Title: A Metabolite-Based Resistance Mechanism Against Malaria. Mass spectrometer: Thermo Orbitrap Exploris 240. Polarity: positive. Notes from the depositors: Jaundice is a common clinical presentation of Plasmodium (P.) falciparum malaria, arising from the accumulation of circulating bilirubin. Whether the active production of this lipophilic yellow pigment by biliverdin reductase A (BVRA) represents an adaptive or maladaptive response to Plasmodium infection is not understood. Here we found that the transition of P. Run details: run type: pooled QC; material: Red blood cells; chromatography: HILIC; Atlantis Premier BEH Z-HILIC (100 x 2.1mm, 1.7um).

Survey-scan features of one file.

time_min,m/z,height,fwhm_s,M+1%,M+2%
16.36,799.1062,1.3e5,13,-,-
16.38,799.2646,2.1e5,22,-,-
16.38,842.4991,5.7e4,14,-,-
16.38,863.1603,5.3e4,17,-,-
16.38,723.3352,5.0e4,12,-,-
16.38,723.2389,4.9e4,8,-,-
16.38,891.1775,4.6e4,17,-,-
16.38,842.3889,4.2e4,6,158,-
16.38,862.8601,3.9e4,8,-,-
16.38,759.9982,3.7e4,7,-,-
16.39,799.3699,2.0e5,20,-,-
16.39,841.6124,1.6e5,11,-,-
16.39,843.6679,1.6e5,24,-,-
16.39,843.5562,1.6e5,22,40,-
16.39,759.4021,1.5e5,20,-,-
16.39,891.0007,1.1e5,12,-,-
16.39,896.2906,6.6e4,35,-,-
16.39,780.0645,6.5e4,24,-,-
16.39,798.6839,5.6e4,7,-,-
16.39,762.1481,4.1e4,10,-,-
16.39,798.9482,3.9e4,12,-,-
16.41,797.3175,8.7e4,11,-,-
16.41,759.7022,8.3e4,13,-,-
16.41,844.3303,7.5e4,13,-,-
16.41,802.2059,5.1e4,14,-,-
16.41,322.2583,4.6e4,46,-,-
16.41,863.0601,4.3e4,20,-,-
16.41,804.6292,4.2e4,9,-,-
16.41,376.3246,4.2e4,43,-,-
16.41,892.3513,3.9e4,6,-,-
16.41,846.5497,3.7e4,9,-,-
16.42,714.8923,8.4e4,46,-,-
16.42,797.7353,4.9e4,9,-,-
16.42,858.1696,4.8e4,11,-,-
16.44,194.1172,3.4e5,5,-,-
16.44,841.2780,2.9e5,10,-,-
16.44,757.3014,1.0e5,22,-,-
16.44,799.6852,6.1e4,30,-,-
16.44,158.9611,6.1e4,49,-,-
16.44,802.2604,5.9e4,13,-,-
16.44,894.1710,4.8e4,7,-,-
16.46,841.5568,1.4e5,13,-,-
16.46,844.3862,7.6e4,19,-,-
16.46,844.4977,7.4e4,14,-,-
16.46,846.9415,6.7e4,12,-,-
16.46,842.1640,5.4e4,6,-,-
16.46,892.4098,4.9e4,14,-,-
16.46,843.1109,4.4e4,10,-,-
16.47,893.2350,1.1e5,35,-,-
16.47,846.0621,8.7e4,9,-,-
16.47,797.4223,7.8e4,25,-,-
16.47,723.4307,6.2e4,15,-,-
16.47,143.9966,4.8e4,48,-,-
16.47,892.5279,3.9e4,7,-,-
16.49,841.7789,5.6e4,34,-,-
16.49,832.1997,4.7e4,20,-,-
16.49,841.9439,4.1e4,13,-,-
16.49,845.6094,3.8e4,7,78,-
16.49,196.1540,3.8e4,34,-,-
16.49,181.9880,3.7e4,45,-,-
16.49,845.8879,3.7e4,8,-,-
16.50,759.2517,1.0e5,11,58,-
16.50,759.3017,1.0e5,13,-,-
16.50,890.4701,9.8e4,27,-,-
16.52,757.2009,1.3e5,10,-,-
16.52,893.5287,8.3e4,23,-,-
16.52,896.5234,7.5e4,20,-,-
16.52,757.5023,6.7e4,7,-,-
16.52,896.2145,5.4e4,7,-,-
16.52,798.6317,4.9e4,11,-,-
16.52,708.5106,4.3e4,38,-,-
16.52,199.9876,4.3e4,48,-,-
16.53,890.5280,1.6e5,5,-,-
16.53,801.9969,5.6e4,8,-,-
16.53,893.8795,5.2e4,10,-,-
16.53,893.7040,4.9e4,17,-,-
16.53,803.6279,4.5e4,6,-,-
16.53,846.1077,3.8e4,12,-,-
16.55,796.8949,1.0e5,14,-,-
16.55,844.1653,5.6e4,7,-,-
16.55,896.5980,4.4e4,10,-,-
16.55,894.0555,3.9e4,21,-,-
16.55,144.0653,3.7e4,48,-,-
16.56,759.6021,1.0e5,11,-,-
16.56,842.7770,9.1e4,24,-,-
16.56,862.9611,5.2e4,16,-,-
16.56,797.4748,5.0e4,13,-,-
16.58,723.1924,6.7e4,15,-,-
16.58,840.5536,4.7e4,7,-,-
16.58,846.8312,4.4e4,5,-,-
16.58,839.9965,4.2e4,7,-,-
16.58,780.1550,4.2e4,10,-,-
16.60,759.5519,1.0e5,27,-,-
16.60,846.7185,6.5e4,11,-,-
16.60,891.1164,4.2e4,6,-,-
16.61,841.0559,1.1e5,7,234,-
16.61,844.0560,9.1e4,7,-,-
16.61,842.2776,5.3e4,20,-,-
16.61,893.6463,3.8e4,9,-,-
16.63,893.4105,1.0e5,13,-,-
